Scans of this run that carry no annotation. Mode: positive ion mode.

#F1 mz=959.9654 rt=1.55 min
STRONG [30-100%]: m/z 959.9659
MEDIUM [5-30%]: m/z 465.5098, 481.8310, 576.7531, 584.8449, 659.7678, 720.6913, 758.8633, 789.9949
WEAK [0-5%]: m/z 957.9775

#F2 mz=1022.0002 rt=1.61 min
STRONG [30-100%]: m/z 943.9869
MEDIUM [5-30%]: m/z 101.0032, 451.4973, 514.8740, 519.4727, 528.9943, 558.4967, 841.0629, 944.9996, 949.4014

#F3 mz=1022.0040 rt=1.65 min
STRONG [30-100%]: m/z 943.9888, 944.9918
MEDIUM [5-30%]: m/z 511.9519, 528.4941, 530.4903, 557.5195, 558.9887, 617.8696, 929.0596, 985.9850

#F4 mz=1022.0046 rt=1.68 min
STRONG [30-100%]: m/z 943.9915, 944.9906
MEDIUM [5-30%]: m/z 167.0668, 390.2542, 519.4812, 525.8067, 532.2798, 558.5007, 559.5046, 944.1598

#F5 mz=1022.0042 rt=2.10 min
STRONG [30-100%]: m/z 943.9901
MEDIUM [5-30%]: m/z 424.4681, 515.8821, 519.4823, 531.0042, 558.4981, 558.9777, 761.6900, 891.5848, 944.9916

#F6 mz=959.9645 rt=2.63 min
STRONG [30-100%]: m/z 959.9674
MEDIUM [5-30%]: m/z 150.9665, 229.0702, 399.9743, 635.8033, 709.7053, 750.9123, 765.7268, 842.6225, 957.9799

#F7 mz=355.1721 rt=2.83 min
STRONG [30-100%]: m/z 355.1711
MEDIUM [5-30%]: m/z 173.1277, 195.0962, 216.9799, 224.0911, 254.1674, 291.9130, 353.1107, 353.1671, 353.2598

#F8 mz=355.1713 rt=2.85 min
STRONG [30-100%]: m/z 355.1718
MEDIUM [5-30%]: m/z 113.0602, 183.0632, 195.0990, 212.0883, 275.0908, 287.0940, 301.1823, 353.1171, 353.1516

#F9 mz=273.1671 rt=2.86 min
STRONG [30-100%]: m/z 273.1667
MEDIUM [5-30%]: m/z 133.1015, 155.0681, 161.0962, 168.0871, 172.1261, 189.0930, 193.0853, 195.1032, 271.1579

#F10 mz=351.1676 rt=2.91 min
STRONG [30-100%]: m/z 351.1666
MEDIUM [5-30%]: m/z 98.8724, 135.0797, 159.1192, 186.0904, 224.0463, 275.1150, 293.1602, 349.1492, 349.1999

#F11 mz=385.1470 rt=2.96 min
STRONG [30-100%]: m/z 385.1480
MEDIUM [5-30%]: m/z 105.0741, 168.0974, 186.0902, 189.1396, 201.0758, 239.0634, 298.1279, 351.1092, 383.1964

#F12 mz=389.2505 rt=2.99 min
STRONG [30-100%]: m/z 389.2509
MEDIUM [5-30%]: m/z 123.0493, 149.0214, 171.0858, 201.0165, 209.0701, 212.2026, 224.0922, 245.1423, 336.2478

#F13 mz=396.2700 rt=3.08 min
STRONG [30-100%]: m/z 396.2695
MEDIUM [5-30%]: m/z 125.0555, 133.1368, 192.1570, 201.0673, 235.1760, 247.0970, 334.0835, 394.2375, 394.2728

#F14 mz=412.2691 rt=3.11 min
STRONG [30-100%]: m/z 252.1918, 412.2672
MEDIUM [5-30%]: m/z 183.0600, 253.1991, 333.2037, 337.1609, 365.1902, 366.1944, 394.2567, 399.2265

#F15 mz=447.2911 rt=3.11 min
STRONG [30-100%]: m/z 447.2916
MEDIUM [5-30%]: m/z 258.0598, 259.1089, 263.0974, 302.0861, 369.6900, 387.2130, 403.2132, 445.2389, 445.2690

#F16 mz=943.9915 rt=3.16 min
STRONG [30-100%]: m/z 943.9931
MEDIUM [5-30%]: m/z 175.0790, 274.1454, 278.1506, 357.1581, 366.7874, 437.1875, 569.3399, 613.3170, 765.4738

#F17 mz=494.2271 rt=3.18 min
STRONG [30-100%]: m/z 494.2262
MEDIUM [5-30%]: m/z 229.0853, 236.7947, 354.1553, 363.1423, 397.1841, 415.2012, 426.1222, 460.2675, 492.2638

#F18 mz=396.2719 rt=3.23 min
STRONG [30-100%]: m/z 396.2730
WEAK [0-5%]: m/z 143.0688, 163.1460, 181.1575, 185.0771, 199.1691, 234.1824, 341.2296, 381.2234, 394.2553

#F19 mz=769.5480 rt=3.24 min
STRONG [30-100%]: m/z 396.2714
MEDIUM [5-30%]: m/z 397.2729, 398.2763, 769.5372
WEAK [0-5%]: m/z 185.0770, 393.2188, 395.1966, 399.2365, 417.1600, 603.3205

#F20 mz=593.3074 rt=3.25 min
STRONG [30-100%]: m/z 582.3195, 582.8221, 586.8027, 589.7887, 590.2870
MEDIUM [5-30%]: m/z 150.0893, 168.1014, 497.2403, 583.3204, 586.3073

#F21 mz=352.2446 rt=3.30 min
STRONG [30-100%]: m/z 352.2450
MEDIUM [5-30%]: m/z 156.1010, 234.1800, 307.1962, 337.2513, 350.1978, 350.2313
WEAK [0-5%]: m/z 110.0255, 133.1015, 179.1368

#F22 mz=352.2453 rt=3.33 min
STRONG [30-100%]: m/z 352.2450
MEDIUM [5-30%]: m/z 234.1812, 350.2279
WEAK [0-5%]: m/z 212.1962, 231.0839, 235.1834, 274.9534, 291.1960, 336.2471, 336.2776

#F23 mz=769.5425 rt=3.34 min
STRONG [30-100%]: m/z 769.5428
MEDIUM [5-30%]: m/z 107.0480, 159.0892, 234.1783, 352.1357, 397.7486, 415.0771, 444.2488, 671.4387, 767.5214

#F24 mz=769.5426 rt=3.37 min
STRONG [30-100%]: m/z 769.5397
MEDIUM [5-30%]: m/z 253.1532, 330.1916, 352.2926, 557.2123, 592.1650, 671.4319, 672.4217, 766.5096, 767.5293

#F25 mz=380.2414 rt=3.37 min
STRONG [30-100%]: m/z 380.2398
MEDIUM [5-30%]: m/z 151.0362, 169.0438, 234.1846, 242.0300, 309.7585, 318.1445, 359.2262, 377.2271, 378.2562

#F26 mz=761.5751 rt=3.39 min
STRONG [30-100%]: m/z 743.5684, 761.5754
MEDIUM [5-30%]: m/z 123.1194, 161.1277, 213.1662, 227.1793, 382.2436, 394.2581, 741.5616, 742.5599

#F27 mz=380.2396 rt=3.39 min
STRONG [30-100%]: m/z 378.2599, 380.2410
MEDIUM [5-30%]: m/z 143.0878, 226.1637, 234.1779, 235.1896, 250.2168, 257.1974, 305.2180, 315.2401

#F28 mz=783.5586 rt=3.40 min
STRONG [30-100%]: m/z 783.5582
MEDIUM [5-30%]: m/z 150.0912, 273.1479, 394.2523, 410.2403, 501.9994, 635.2870, 671.4289, 766.5416, 781.5378

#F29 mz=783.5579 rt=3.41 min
STRONG [30-100%]: m/z 783.5543
MEDIUM [5-30%]: m/z 331.1725, 352.2428, 375.7651, 395.2622, 410.2580, 414.2087, 422.8624, 716.4824, 781.5422

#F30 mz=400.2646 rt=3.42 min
STRONG [30-100%]: m/z 400.2635
MEDIUM [5-30%]: m/z 161.0963, 161.1374, 236.1459, 265.1905, 360.7565, 380.2229, 382.7617, 391.2632, 391.7714

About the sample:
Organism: Cyanobacteria
MS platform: maXis
Preparation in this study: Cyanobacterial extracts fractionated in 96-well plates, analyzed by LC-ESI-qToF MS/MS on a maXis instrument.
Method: LC-ESI-qToF MS/MS, maXis
Data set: Cyanobacteria
